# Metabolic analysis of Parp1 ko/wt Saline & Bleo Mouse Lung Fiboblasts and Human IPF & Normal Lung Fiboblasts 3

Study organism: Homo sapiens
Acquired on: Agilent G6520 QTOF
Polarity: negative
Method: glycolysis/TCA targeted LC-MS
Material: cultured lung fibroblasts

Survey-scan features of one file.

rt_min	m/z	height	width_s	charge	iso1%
29.01	339.030	7.1e2	36	-	-
29.03	233.923	6.7e2	38	-	-
29.04	325.185	7.7e2	28	-	-
29.06	171.103	6.4e2	12	-	-
29.06	236.174	5.6e2	21	-	-
29.08	257.239	7.1e2	18	-	-
29.13	284.267	1.3e3	84	-	-
29.13	116.968	1.1e3	7	-	-
29.13	292.890	6.5e2	14	-	-
29.13	269.241	6.1e2	13	-	-
29.18	856.974	9.9e2	13	-	-
29.19	171.100	9.2e2	27	-	-
29.19	255.820	7.3e2	41	-	-
29.19	357.936	6.2e2	10	-	-
29.21	724.485	7.1e2	65	-	-
29.23	174.954	1.2e3	64	-	-
29.23	269.245	7.4e2	18	-	-
29.23	292.891	6.0e2	54	-	-
29.26	152.934	7.1e2	29	-	-
29.29	208.070	1.2e3	28	-	-
29.31	177.040	6.7e2	34	-	-
29.33	176.985	8.8e2	37	-	-
29.33	249.974	7.0e2	66	-	-
29.33	423.091	6.9e2	58	-	-
29.36	271.085	9.3e2	17	-	-
29.38	271.155	9.0e2	19	-	-
29.38	121.031	7.8e2	9	-	-
29.38	325.181	7.6e2	32	-	-
29.38	725.499	7.0e2	31	-	-
29.39	435.083	7.2e2	42	-	-
29.43	284.264	1.3e3	11	-	-
29.43	330.915	8.8e2	6	-	-
29.43	305.017	8.7e2	11	-	-
29.43	234.920	6.7e2	34	-	-
29.43	603.960	6.0e2	35	-	-
29.46	209.068	8.0e2	59	-	-
29.46	332.910	5.8e2	10	-	-
29.48	128.032	1.4e3	6	-	-
29.48	1034.990	8.5e2	174	-	-
29.48	269.248	7.8e2	49	-	-
